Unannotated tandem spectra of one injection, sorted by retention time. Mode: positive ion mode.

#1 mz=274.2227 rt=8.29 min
strong (>30%): 112.119 144.109 200.138 113.111 114.098 122.073 182.121 199.074
medium (5-30%): 84.086 85.030

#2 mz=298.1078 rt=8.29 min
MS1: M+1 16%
strong (>30%): 136.070 193.117 239.127 136.936
medium (5-30%): 178.105 196.136 262.930 84.074 91.054 105.879

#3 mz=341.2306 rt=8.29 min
strong (>30%): 127.043 263.949 70.069 136.936 214.952 262.950 86.098 87.099 98.986 109.032

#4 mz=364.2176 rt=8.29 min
strong (>30%): 152.066
medium (5-30%): 84.083 86.107 97.027 125.899 129.108 130.092 135.035 147.110 150.146

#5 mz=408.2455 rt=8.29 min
strong (>30%): 253.126 408.243 208.099 225.133 65.969 136.067 149.031 152.061 166.935 180.105

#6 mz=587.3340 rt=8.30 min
strong (>30%): 70.067 129.111 215.148 587.339 50.931 86.098 91.005 102.052 104.061 120.080

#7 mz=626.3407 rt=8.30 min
strong (>30%): 84.083 129.109 60.048 70.067 86.094 152.920 196.089 226.128 232.156 240.147

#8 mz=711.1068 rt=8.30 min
strong (>30%): 70.068 84.084 106.051 129.106 86.086 101.078 130.095 185.067 198.127 203.116

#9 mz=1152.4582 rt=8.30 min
strong (>30%): 487.183 325.122 649.261 811.303 656.183 769.419 973.386 1135.415
medium (5-30%): 204.088 240.927

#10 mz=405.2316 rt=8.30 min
strong (>30%): 334.157 101.113 145.035 147.039 151.164 169.824 222.059 289.163 319.804 361.133

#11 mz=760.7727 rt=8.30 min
strong (>30%): 760.777
medium (5-30%): 758.442 63.930 84.083 129.108 130.093 187.934 225.142 226.123 257.171

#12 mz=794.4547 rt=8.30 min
strong (>30%): 794.455
medium (5-30%): 760.758 761.095 86.098 197.149 329.775
weak (<5%): 172.822 184.812 202.233 213.104

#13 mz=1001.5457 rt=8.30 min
strong (>30%): 1001.543 794.451
medium (5-30%): 736.400 794.142 794.273 794.626 794.780 168.149 174.055 175.125

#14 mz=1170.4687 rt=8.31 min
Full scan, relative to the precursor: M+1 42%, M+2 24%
strong (>30%): 811.307 649.250 487.179 973.373 325.127 829.312
medium (5-30%): 1153.443 1135.429 667.267 991.371

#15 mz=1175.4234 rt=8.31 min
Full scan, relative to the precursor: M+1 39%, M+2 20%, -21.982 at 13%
strong (>30%): 1175.427
weak (<5%): 649.250 811.292 487.192 973.347 1135.463 1153.458 325.132 991.380 1170.440

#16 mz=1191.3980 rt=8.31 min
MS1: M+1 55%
strong (>30%): 1175.436 1191.410
medium (5-30%): 626.545 1071.341 1159.652
weak (<5%): 184.083 248.244 250.988 267.884 287.109

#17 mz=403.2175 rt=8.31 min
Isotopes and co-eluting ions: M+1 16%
strong (>30%): 258.188 403.219
medium (5-30%): 332.148 139.011 202.889 280.160 288.146 298.150 299.258 305.028

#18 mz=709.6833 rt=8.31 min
strong (>30%): 106.053 655.978 655.773 655.579 707.391 661.179 707.533
medium (5-30%): 661.378 60.045 707.241

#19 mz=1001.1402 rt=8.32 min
strong (>30%): 1001.143
medium (5-30%): 707.256 655.579 655.784 655.985 707.536 805.960 810.455 810.623 86.100

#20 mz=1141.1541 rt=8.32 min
strong (>30%): 213.135 1001.147 1141.148 1001.343 1000.925 204.096 707.529 748.416 1001.557
medium (5-30%): 362.165

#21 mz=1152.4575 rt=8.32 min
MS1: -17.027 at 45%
strong (>30%): 487.176 325.124 649.243 811.295 973.360
medium (5-30%): 70.023 116.942 175.139 765.704 905.138

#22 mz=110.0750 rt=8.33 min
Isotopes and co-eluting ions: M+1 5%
strong (>30%): 83.063 56.053 82.057 81.049
medium (5-30%): 93.050 66.038 49.059 110.078 42.032 65.041

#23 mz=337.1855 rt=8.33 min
strong (>30%): 84.083 182.088
medium (5-30%): 154.095 130.092 60.082 67.056 70.069 144.114 175.124 247.027

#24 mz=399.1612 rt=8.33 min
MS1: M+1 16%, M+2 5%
strong (>30%): 250.101 136.067 97.030 102.058
medium (5-30%): 298.114 163.043
weak (<5%): 56.050 145.033 69.034 74.063

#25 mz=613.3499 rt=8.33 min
strong (>30%): 355.086 484.138 409.098
medium (5-30%): 538.146 231.051 136.065 595.178 250.114 177.038 199.074

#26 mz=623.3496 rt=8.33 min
strong (>30%): 355.096 484.135 538.156 613.200 44.052 231.053
medium (5-30%): 60.050 102.062 103.040 106.053

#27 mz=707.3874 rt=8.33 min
strong (>30%): 184.211 525.890 707.394 156.990 200.106 204.163 258.710 326.128 379.010 437.765

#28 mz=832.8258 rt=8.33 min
strong (>30%): 296.858 576.416 707.417 707.723 83.063 85.074 86.098 123.030 138.149 161.024

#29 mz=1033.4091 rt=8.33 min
strong (>30%): 832.625 76.110 116.080 132.134 204.092 205.861 222.111 229.837 331.012 384.161

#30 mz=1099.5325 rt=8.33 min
strong (>30%): 832.621 1099.528 832.792
medium (5-30%): 84.069 245.083 261.187 282.349 448.480 624.102 637.944

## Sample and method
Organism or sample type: Homo sapiens
MS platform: ABI Sciex 6600 TripleTOF
Genotype: YEATS5 knockdown
Strain: MCF-7
Material: breast cancer cells
Sample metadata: chromatography: Reversed phase; ACQUITY UPLC BEH Amide (100 x 2.1mm,1.7um); sample source: MCF-7 cell
Title: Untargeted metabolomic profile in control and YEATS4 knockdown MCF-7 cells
